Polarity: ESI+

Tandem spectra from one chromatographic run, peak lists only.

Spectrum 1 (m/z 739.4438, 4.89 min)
152.1124(41);184.1099(56);239.1286(47);343.1221(43);358.1485(43);391.2166(46);425.2224(41);471.2340(41);509.1536(44);520.2375(50);545.2932(44);561.3855(51);595.3922(46);641.3964(49);702.4130(46);720.3931(57);735.4455(51);736.3774(73);736.5004(70);737.3835(106);737.4550(146);739.4452(999)

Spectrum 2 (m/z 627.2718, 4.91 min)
169.0849(60);213.0425(137);227.0608(93);306.1344(69);381.1872(67);402.2078(62);439.1688(151);441.7390(63);453.1892(137);457.1675(60);469.2288(65);471.1889(63);477.9942(70);561.0222(65);593.3699(67);623.0350(86);624.0324(999);624.2983(75);625.0338(125);625.3043(111);625.3519(122);627.2675(740)

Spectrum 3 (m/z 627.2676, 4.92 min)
133.0870(78);133.1015(92);213.1160(69);227.1282(128);231.0533(76);243.9382(90);245.9395(73);363.2111(73);381.2199(71);413.3094(69);439.1588(122);439.2368(86);440.1566(101);453.1905(84);480.0023(92);609.3328(90);611.3270(82);623.0344(126);624.0325(999);625.0351(266);625.3230(183);627.2625(290)

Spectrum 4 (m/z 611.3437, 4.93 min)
126.1127(289);197.0220(330);211.0947(355);215.1355(289);229.0727(231);240.1408(239);245.0680(231);263.1299(231);265.1113(231);313.1865(239);381.2273(289);423.1936(454);423.2388(446);439.2878(231);451.2695(223);535.2565(231);540.2818(231);573.3438(281);575.2562(248);608.3770(471);609.3225(999);609.3683(462)

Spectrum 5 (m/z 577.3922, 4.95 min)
107.0869(63);127.0730(63);181.1130(50);205.1232(78);223.1390(59);250.1513(68);285.1775(50);330.1751(59);333.1687(89);359.6621(60);361.2059(121);364.2223(65);387.2532(53);397.3171(66);477.2975(68);507.2933(52);507.6851(53);574.3072(86);575.2662(99);575.3210(392);575.3731(521);577.3915(999)

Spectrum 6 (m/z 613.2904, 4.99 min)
125.0922(112);189.1257(98);209.0491(148);227.0602(222);227.1264(126);245.0741(308);256.1592(93);263.0806(107);331.0881(88);415.2510(107);425.1789(348);426.1825(129);443.1988(138);453.1788(150);610.2487(98);610.4007(91);610.4587(93);611.2537(107);611.3020(215);611.3547(184);611.3919(186);613.2905(999)

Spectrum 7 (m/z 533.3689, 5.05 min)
107.0861(54);135.0789(68);207.1387(56);235.1030(70);245.1402(66);275.1284(72);317.2140(62);333.2021(130);336.3075(62);340.1561(58);347.2071(87);347.6862(72);368.1348(58);378.1973(64);421.2789(58);471.2769(56);515.3018(89);530.3140(70);531.2896(330);531.3253(249);531.3706(334);533.3705(999)

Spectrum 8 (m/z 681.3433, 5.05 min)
149.1296(91);223.1012(49);257.1871(52);263.1789(52);271.9549(50);311.0453(74);326.1660(50);349.1997(65);393.2278(71);436.5216(52);438.2036(89);493.2395(102);500.9591(49);601.3936(50);642.2809(78);663.3633(57);677.3922(55);678.3622(105);679.3669(173);679.4102(123);679.4562(274);681.3422(999)

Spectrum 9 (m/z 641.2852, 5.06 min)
125.0957(61);143.1110(57);148.9763(47);171.1032(47);209.0495(126);227.0605(317);227.1295(380);228.1328(68);245.0709(217);263.0815(113);267.0876(55);283.0940(87);333.0565(50);401.2222(51);453.1786(424);454.1862(140);469.2590(71);471.1784(87);638.3612(108);639.3303(144);639.3773(98);641.2847(999)

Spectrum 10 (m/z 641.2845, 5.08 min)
163.1241(50);189.1147(65);209.0469(115);213.0998(67);227.0598(205);227.1329(158);228.1330(59);245.0727(84);268.0853(55);398.1521(52);401.2228(73);453.1799(647);454.1884(128);471.1892(86);571.3311(50);579.3314(58);625.3418(51);638.3105(69);638.3392(73);638.4108(78);639.3442(122);641.2858(999)

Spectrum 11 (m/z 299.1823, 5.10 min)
95.0867(68);98.1007(61);109.1005(38);131.0831(50);133.0840(40);135.1181(45);150.0539(55);177.1241(74);179.0915(56);184.1106(50);188.1449(41);236.8330(51);237.1154(41);251.1035(60);260.1238(50);263.2009(101);277.0957(41);279.2265(53);280.2306(46);281.2054(109);297.2418(53);299.1827(999)

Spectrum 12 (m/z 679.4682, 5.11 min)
81.0699(435);95.0896(376);209.0820(458);214.1655(541);275.2148(388);299.1891(458);337.1126(388);337.2336(435);392.7852(400);393.2149(493);402.2200(423);412.9615(388);437.2142(388);454.2546(435);543.3698(423);556.2894(388);641.3494(388);645.0390(411);676.3622(388);677.3058(388);677.3765(940);677.4479(999)

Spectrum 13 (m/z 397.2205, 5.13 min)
163.0049(55);177.1138(73);203.1568(48);211.0224(44);221.1366(62);282.1032(45);284.2077(47);301.0705(49);304.1447(48);317.1498(65);363.2180(52);369.1963(48);371.1856(47);377.2668(49);379.2618(90);379.2964(69);381.2448(54);386.7360(54);395.1939(120);395.2388(92);395.2899(76);397.2200(999)

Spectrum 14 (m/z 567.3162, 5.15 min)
81.0700(81);86.0614(78);95.0506(112);113.0787(83);117.0941(78);124.1146(78);128.0580(86);177.1151(112);227.1563(97);265.1562(89);277.0997(86);361.8818(86);465.2646(97);509.3311(97);529.3229(91);536.0252(81);551.3193(83);564.2450(86);564.3375(167);565.2899(117);565.3488(243);567.3209(999)

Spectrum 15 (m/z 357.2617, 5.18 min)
111.0810(75);133.1027(84);167.9674(75);176.9678(100);187.0799(93);191.1051(72);208.9903(112);215.1251(112);217.0757(96);227.0564(81);233.0641(72);247.0909(65);253.1085(100);265.1608(78);288.1290(78);297.1903(72);301.1561(78);323.1560(75);337.2512(72);355.2395(112);355.2842(277);357.2628(999)

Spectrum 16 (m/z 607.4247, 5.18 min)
81.0701(253);180.1021(209);227.1269(221);253.1549(215);293.2050(329);304.9997(221);315.0377(291);349.6593(228);411.2857(234);423.2383(386);425.3417(386);427.3563(999);428.3646(525);433.1718(234);475.3348(228);568.7988(234);597.1841(259);604.2752(278);604.3788(291);605.3360(967);605.3853(892);607.4245(335)

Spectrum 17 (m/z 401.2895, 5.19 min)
95.0875(30);97.1003(27);129.0719(41);135.1142(34);157.0836(35);163.1131(30);209.1449(28);282.2788(70);284.1809(42);318.1497(28);321.2545(34);328.1543(27);335.7442(39);348.1730(34);356.9914(40);357.1854(30);382.0279(28);399.1851(57);399.2263(104);399.2668(252);399.3102(83);401.2889(999)

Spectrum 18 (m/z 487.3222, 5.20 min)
133.1049(76);143.0730(65);165.1305(69);169.0915(85);190.1120(93);237.1597(67);250.1158(80);279.2073(69);293.2116(73);309.1431(67);397.3548(100);403.2772(65);442.9420(67);445.2909(78);467.2992(69);469.3479(69);478.7188(67);484.2471(82);485.2502(111);485.2883(105);485.3195(136);487.3255(999)

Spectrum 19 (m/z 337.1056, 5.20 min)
114.9524(41);123.1136(35);133.0997(36);149.0996(39);177.0915(35);183.1014(34);183.1451(35);195.0493(46);209.1086(36);223.1677(38);237.1626(47);248.0390(55);271.2185(35);276.1082(39);283.1563(41);289.2473(42);305.0828(35);319.2640(45);329.1646(47);335.1778(118);335.2194(534);337.1024(999)

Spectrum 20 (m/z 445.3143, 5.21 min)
81.0659(36);93.0455(35);122.9380(36);125.0947(35);163.1087(41);188.0833(38);239.1258(35);243.1410(53);281.0220(37);305.1657(36);310.3124(35);313.0835(35);349.1643(66);361.1928(47);397.2284(41);399.2038(37);425.2964(40);429.3397(41);437.1485(37);443.2697(109);443.3028(283);445.3124(999)

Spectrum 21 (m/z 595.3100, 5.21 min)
109.1004(71);145.0705(68);167.1046(51);170.0977(58);227.1094(88);227.1267(85);235.8053(88);254.1421(54);277.1824(83);293.1497(58);332.0857(53);377.1975(68);408.2102(71);469.8175(60);492.7126(58);546.3528(73);563.2955(82);592.3223(163);592.3900(133);592.4354(68);593.3328(330);595.3066(999)

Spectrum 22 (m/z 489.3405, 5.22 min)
97.0699(67);136.0652(50);145.1005(82);153.0889(65);172.0854(50);177.1138(85);197.1641(58);229.0936(55);235.0838(60);243.1355(94);254.1333(58);274.1877(53);315.1144(52);315.2843(52);317.1755(65);320.1622(58);334.1072(52);469.2944(92);486.3349(58);487.2729(220);487.3234(444);489.3420(999)

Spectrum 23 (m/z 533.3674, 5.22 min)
98.0652(38);103.0591(42);183.0656(71);183.1844(48);185.1282(52);211.1257(59);215.1137(39);263.1259(64);266.1420(38);298.1658(47);305.2467(45);315.1598(55);333.1658(39);355.2204(45);363.1232(39);443.2989(50);473.2060(39);497.3199(41);530.3328(59);531.3020(250);531.3521(620);533.3684(999)

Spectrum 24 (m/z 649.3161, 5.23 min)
135.1196(105);144.0774(85);166.0824(74);207.0723(92);287.1267(76);323.1845(92);337.1052(125);341.1769(74);353.0665(76);356.1944(87);377.2110(103);387.6898(78);389.2321(74);412.2196(74);417.2917(83);461.2161(136);487.2217(96);519.2753(87);646.3965(74);647.3146(130);647.3810(346);649.3245(999)

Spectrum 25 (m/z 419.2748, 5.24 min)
84.9580(37);135.0040(46);145.1072(41);165.0708(40);189.0705(43);192.1304(43);196.1269(36);214.1082(41);217.0787(54);223.0707(36);235.1318(54);279.2327(38);282.0891(40);288.9223(36);359.3127(38);378.7218(36);393.2311(45);399.2383(40);401.2608(59);417.2633(161);417.2959(106);419.2762(999)

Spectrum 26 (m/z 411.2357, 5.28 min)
136.9311(57);145.0955(53);169.0709(57);177.1167(57);192.0806(62);205.0941(55);212.0987(62);234.1219(60);243.0741(60);253.1339(53);276.2008(53);318.2030(60);354.2036(57);364.2625(76);371.1339(53);379.2715(59);383.1957(74);387.1531(53);389.3491(57);395.2426(59);409.0908(72);411.2340(999)

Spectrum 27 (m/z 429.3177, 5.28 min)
99.0811(72);101.0604(93);107.0907(75);121.0636(126);125.0585(77);127.0766(93);139.0540(77);157.0874(77);161.1332(77);175.1602(72);211.1423(93);230.0749(80);237.1464(75);310.1655(95);375.1708(95);403.0020(88);412.3277(98);413.2308(88);427.2360(90);427.2891(85);427.3613(111);429.3167(999)

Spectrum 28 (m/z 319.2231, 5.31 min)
95.0840(70);99.0425(91);111.0757(56);111.1159(72);125.0959(52);139.0775(60);153.1522(79);165.1262(60);204.1093(66);209.1295(52);253.0767(58);257.9635(56);259.0980(52);264.2395(77);281.2431(147);299.2033(87);299.2636(93);300.2608(75);300.3011(54);302.2121(129);317.2106(602);319.2245(999)

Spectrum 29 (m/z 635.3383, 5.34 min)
194.1186(44);199.0961(29);245.0698(46);249.1075(104);275.2065(30);309.0398(29);319.2255(130);320.2349(55);337.2250(28);351.2367(43);357.2337(42);363.2226(38);409.2183(49);447.2336(61);465.2541(32);476.2212(38);525.1548(82);541.1475(30);632.3492(47);633.3535(223);633.4167(126);635.3399(999)

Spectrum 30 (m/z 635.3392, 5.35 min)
141.0541(61);219.1192(56);249.1063(97);260.9845(70);312.1453(58);319.2227(235);323.1461(78);339.1971(56);352.1756(78);377.0960(63);391.1901(56);409.2190(61);410.2261(63);447.2368(136);465.9707(56);469.2721(77);473.9000(55);579.6053(75);633.3328(220);633.3624(211);633.4410(138);635.3411(999)

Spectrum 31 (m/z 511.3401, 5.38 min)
95.0453(39);107.0838(77);123.0801(33);133.0937(34);135.1178(59);177.1251(45);184.0739(33);194.1564(46);221.1512(35);227.1271(55);322.1828(36);413.1602(44);423.1721(38);493.3109(44);493.3543(37);494.3267(43);497.1244(37);508.2930(58);509.2758(80);509.2970(78);509.3260(64);511.3369(999)

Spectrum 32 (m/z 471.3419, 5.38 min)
95.0893(343);97.0652(382);121.0972(313);143.1099(362);155.1412(460);157.0697(313);173.1356(323);195.0795(353);195.1730(313);199.1446(421);211.2127(353);227.1859(411);247.1699(431);259.0080(392);321.1809(362);323.1266(470);369.1430(637);375.0318(451);387.1506(754);388.1610(392);405.1572(813);453.3375(999)

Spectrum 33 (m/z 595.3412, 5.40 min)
169.1172(140);199.0669(89);227.1257(107);234.1441(104);246.1437(125);275.1245(325);333.2098(125);337.2683(185);373.1883(95);403.2451(98);427.6823(92);435.2364(107);463.1226(107);523.2549(92);528.3445(131);559.3754(107);579.3329(122);581.4164(95);592.3306(185);593.2748(173);593.3402(474);595.3481(999)

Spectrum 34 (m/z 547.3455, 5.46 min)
200.1684(11);203.0950(8);204.1480(7);237.1178(7);305.1525(9);329.2082(9);350.1988(10);375.1963(7);392.2238(7);431.2899(10);467.3142(9);503.1907(7);509.3439(8);527.3322(9);527.3598(11);544.2916(15);544.3290(8);544.3768(7);545.2700(14);545.3463(81);545.4581(7);547.3450(999)

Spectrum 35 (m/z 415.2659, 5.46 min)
99.0794(42);109.0925(42);111.0792(55);119.0807(38);149.1005(69);149.1347(44);203.1512(47);204.0782(44);207.0942(85);219.0927(40);223.0984(47);233.1736(47);253.1955(45);271.2354(52);278.0885(55);279.0225(44);320.1550(38);361.2747(45);380.2386(40);383.2357(44);413.2661(114);415.2658(999)

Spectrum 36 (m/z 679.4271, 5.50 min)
123.0400(61);141.0535(50);163.0409(41);184.0736(64);185.0972(59);185.1283(47);242.1610(43);251.1103(52);281.1823(47);300.1556(55);339.2585(44);373.1863(46);437.2264(73);455.2451(50);505.2741(47);571.3537(47);575.6409(50);676.3170(49);676.4650(105);677.3746(210);677.4247(108);679.4249(999)

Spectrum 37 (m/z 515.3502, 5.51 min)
119.0840(710);184.0758(688);194.1418(366);200.1187(300);206.1339(388);249.1964(311);284.1846(300);285.1925(311);317.2087(322);318.0918(377);339.1637(333);365.2772(366);380.2135(377);393.0121(344);393.3024(322);451.3031(300);466.2279(366);511.5282(388);512.3510(388);513.1970(388);513.2805(544);513.3481(999)

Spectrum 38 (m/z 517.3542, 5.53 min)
93.0717(94);121.0275(94);137.1331(97);155.0794(114);155.1033(110);173.0959(97);208.1446(101);209.9613(97);251.0674(97);279.1186(110);288.1272(114);315.1235(133);319.0691(123);332.1917(126);343.2189(120);423.7184(126);453.4911(104);483.3461(130);514.3623(243);515.2798(282);515.3080(402);515.3535(999)

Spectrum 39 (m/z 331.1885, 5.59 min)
121.1020(95);125.1064(91);149.0608(83);149.1321(83);157.0825(103);159.1019(91);160.0450(103);167.0542(107);208.0847(147);221.1119(127);245.0753(147);254.1456(87);264.0623(95);264.1978(95);265.1083(103);283.0435(103);297.1880(91);302.1530(87);311.1979(95);316.2447(99);329.3661(123);331.1907(999)

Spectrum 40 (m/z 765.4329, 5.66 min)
159.0997(90);184.0820(139);219.0726(90);241.1525(77);270.2049(77);291.1277(90);351.2183(124);367.1740(90);387.2133(77);411.2099(80);435.2397(80);457.3195(83);467.2090(150);505.3472(101);579.3404(83);621.3634(93);748.4261(88);761.3993(80);762.3911(111);763.4134(444);763.4900(121);765.4427(999)

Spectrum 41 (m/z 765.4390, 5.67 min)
117.0927(55);211.0989(57);271.1239(55);287.1090(64);293.1514(57);307.2707(59);385.2755(55);402.6509(65);409.1079(53);429.2531(52);433.2693(53);437.2130(83);493.2581(60);577.3323(88);579.3243(55);595.2692(81);626.0890(53);761.4133(62);762.5128(59);763.4131(248);763.4824(126);765.4404(999)

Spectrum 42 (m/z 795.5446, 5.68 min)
141.0890(83);181.0787(89);310.8904(98);371.1683(95);467.2130(118);468.2168(86);506.2868(104);511.7136(118);529.1746(89);537.2167(98);543.2602(86);574.3611(92);588.2739(89);592.3282(86);614.4664(86);650.3877(112);770.3898(92);791.4351(130);792.4985(86);793.4154(242);793.4811(202);795.5368(999)

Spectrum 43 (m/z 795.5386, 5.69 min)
161.0796(97);184.0710(139);223.1292(124);242.1626(94);253.2213(87);273.2238(94);315.1458(97);440.7540(91);469.3450(87);471.2020(87);471.2661(100);475.2986(87);496.3105(94);603.3763(103);657.2509(100);783.4963(115);791.4304(151);792.5355(112);793.3970(208);793.4413(275);793.4863(166);795.5463(999)

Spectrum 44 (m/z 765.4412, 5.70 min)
163.1188(98);165.1564(92);202.9625(106);211.0930(254);227.1264(133);236.1624(86);261.0389(95);286.0576(127);290.1464(103);343.1192(86);439.2255(124);483.2643(118);577.3305(103);601.9874(103);685.4161(106);705.4706(92);761.4087(95);761.4764(154);763.4282(497);763.4597(467);763.5202(272);765.4366(999)

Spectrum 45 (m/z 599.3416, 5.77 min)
89.0602(40);133.0871(47);141.1599(15);177.1124(23);229.2166(15);259.0864(25);277.0858(25);299.0740(31);317.0861(19);485.3070(113);486.3048(39);487.2984(19);501.2777(19);517.3675(37);537.3418(26);555.3483(119);556.3491(41);557.3496(17);596.3335(17);596.3965(19);597.3804(35);599.3421(999)

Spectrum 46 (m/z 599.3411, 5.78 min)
133.0868(12);227.1277(10);259.0805(27);267.1727(12);274.1050(18);296.0612(12);299.0722(33);317.0850(11);323.2531(17);339.2214(12);451.3127(17);455.1983(10);485.3089(146);486.3058(31);501.2767(17);517.3709(25);538.3375(10);555.3481(102);556.3524(31);557.3494(19);597.3074(11);599.3397(999)

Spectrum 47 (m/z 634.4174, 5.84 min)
124.0801(60);142.0866(162);154.0845(441);155.0891(47);172.0985(186);220.1300(51);320.1878(50);399.2517(50);424.3473(113);436.3510(88);454.3517(999);455.3557(180);472.3677(313);473.3627(122);501.2719(55);544.2839(59);616.3991(222);617.4027(79);631.3808(138);631.4216(137);632.3826(76);632.4312(71)

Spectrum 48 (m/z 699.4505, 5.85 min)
111.0777(333);113.0602(390);145.0203(333);166.0867(367);171.1024(884);217.1454(597);234.1839(482);245.1213(413);247.1406(321);252.1945(367);366.2059(402);400.2081(367);472.3047(321);489.1605(321);492.7294(367);541.3433(321);605.4282(999);678.4580(356);696.3807(654);696.4198(654);697.3483(608);697.4746(781)

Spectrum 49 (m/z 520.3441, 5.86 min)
104.1044(85);105.1123(81);121.1054(81);166.0963(71);171.1560(77);178.2168(152);184.0725(550);271.0296(60);295.1636(62);327.0062(67);335.2373(71);358.2328(106);376.2078(60);443.2755(62);451.2988(75);502.3202(67);503.3360(125);505.3282(71);517.3164(191);517.3701(137);518.3707(158);520.3409(999)

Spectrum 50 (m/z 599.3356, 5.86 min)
87.0454(39);193.1025(23);255.0869(62);259.0779(25);260.0721(24);299.0729(68);299.2628(27);306.2603(44);317.0891(30);351.2512(35);467.2869(24);471.3382(23);485.3139(66);486.3060(49);517.3740(42);555.3497(218);556.3493(55);596.3665(39);597.3394(48);597.4122(34);597.4959(28);599.3402(999)

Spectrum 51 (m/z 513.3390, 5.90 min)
89.0606(23);129.0697(17);152.0571(20);177.1132(36);180.1822(20);203.0604(35);227.1781(17);257.1773(17);261.1877(19);306.1801(17);327.1909(19);352.0936(21);370.7375(19);409.2804(20);449.3157(19);471.3429(18);499.3253(17);510.3281(21);511.2585(17);511.3026(44);511.3374(90);513.3403(999)

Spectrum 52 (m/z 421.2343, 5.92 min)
91.0515(77);146.9852(217);161.1383(70);174.0742(87);179.1089(106);181.0480(72);181.1148(65);203.0450(106);213.0656(67);221.0577(135);239.0670(87);256.1691(75);263.0724(77);314.1551(72);321.1388(132);349.2527(70);365.7099(72);404.2075(75);419.1862(72);419.2374(128);419.3471(75);421.2380(999)

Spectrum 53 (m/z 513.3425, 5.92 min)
105.0713(83);105.0822(71);125.0996(81);189.1636(77);206.0708(61);219.1710(85);242.1113(59);258.1490(67);279.1916(88);328.1445(61);357.2284(59);361.0482(81);362.2387(65);385.1839(67);396.7328(67);397.2489(59);413.2345(61);504.2766(83);510.2836(61);510.3318(144);511.3441(220);513.3452(999)

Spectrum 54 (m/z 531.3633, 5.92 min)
105.0733(55);113.1039(63);163.0696(55);212.1320(66);216.1527(59);235.0958(70);243.1589(64);289.1429(61);313.2087(59);393.2361(59);414.2622(92);429.2649(63);436.3177(55);471.3323(999);472.3348(451);473.3376(57);490.8119(83);528.2162(75);528.3355(70);529.3143(180);529.3530(340);531.3642(423)

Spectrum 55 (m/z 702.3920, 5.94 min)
87.0490(47);105.0677(79);133.0858(112);177.1117(52);188.0998(69);217.0950(48);243.1548(46);251.1465(42);255.1618(52);265.1526(40);347.1820(46);359.2006(67);373.2078(45);388.2790(38);463.2725(55);516.2328(47);595.3228(60);639.3603(71);699.4113(155);699.9081(204);700.4186(251);702.3851(999)

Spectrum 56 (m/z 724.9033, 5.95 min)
105.0712(165);133.0854(158);163.1102(168);184.0777(228);244.1510(137);291.2233(189);321.2088(179);361.1872(123);383.2627(144);431.2355(228);493.3454(126);572.2723(126);623.3651(196);709.3565(147);721.3931(238);721.4597(663);721.9185(382);722.4118(378);722.4818(154);722.9278(193);723.3986(231);724.9006(999)

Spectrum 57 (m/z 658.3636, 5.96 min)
89.0620(48);105.0702(212);106.0728(40);125.0977(31);151.1211(33);155.1028(31);175.1104(46);175.1439(40);177.1162(53);209.1171(31);225.1276(57);230.1693(31);243.1527(56);337.2042(32);503.3035(56);517.7389(32);603.3900(32);655.1569(39);655.3887(96);655.8757(96);656.3896(190);658.3619(999)

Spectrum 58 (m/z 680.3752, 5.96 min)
80.9467(72);105.0687(148);129.0507(74);131.0840(117);171.1058(86);177.1108(82);189.1400(76);243.1536(76);251.1259(92);257.1603(96);283.1852(72);349.2447(74);417.2076(78);474.9092(88);479.2654(76);618.3817(96);677.3745(381);677.4286(156);677.8660(250);678.3715(224);678.4305(201);680.3784(999)

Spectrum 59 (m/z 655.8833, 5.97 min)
80.0521(284);105.0694(999);144.0631(260);151.0332(292);177.1124(309);225.1277(520);241.2173(300);249.1801(268);255.2262(260);264.2569(292);267.1685(276);287.1256(276);303.1561(333);412.1941(276);503.3134(512);595.3231(455);606.3485(300);652.2926(284);652.3912(641);653.3455(658);653.4065(585);655.8892(617)

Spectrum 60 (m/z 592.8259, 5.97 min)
105.0691(301);124.0857(96);133.0837(61);165.0947(96);177.1150(81);188.1026(102);205.0809(56);209.1204(49);313.2714(56);321.2467(74);419.2328(77);463.2714(56);489.2925(54);549.3495(61);573.4625(52);589.3198(119);589.4052(91);590.3080(73);590.3605(61);590.4504(73);590.8522(90);592.8207(999)

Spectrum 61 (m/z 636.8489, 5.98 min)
105.0712(291);133.0894(271);189.1284(218);221.1321(298);221.2263(218);227.1118(225);289.1730(291);325.1670(258);361.7229(212);364.2894(404);373.2410(232);454.3544(278);461.3633(232);465.2311(285);472.3532(331);511.2745(218);619.3701(265);633.4050(807);633.8312(337);634.3304(291);634.4232(576);636.8407(999)

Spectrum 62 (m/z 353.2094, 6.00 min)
81.0709(60);82.9454(51);95.0845(58);119.0854(46);121.0992(46);133.1016(60);137.1335(53);195.0628(48);208.1287(58);234.0933(51);237.1153(60);276.1713(53);293.1373(48);308.1232(60);315.1887(94);317.2231(111);329.1951(58);330.2173(60);333.2713(58);346.2444(106);351.2530(82);353.2074(999)

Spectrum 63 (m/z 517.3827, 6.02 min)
89.0594(42);105.0702(34);106.0779(39);125.0949(49);135.0823(37);137.1335(42);145.0492(55);177.1049(54);184.0722(100);215.0892(76);216.0963(35);227.1274(47);233.1152(41);245.1383(85);249.1504(52);431.1682(42);432.2671(35);497.3161(40);514.3636(40);515.2334(51);515.3600(827);517.3792(999)
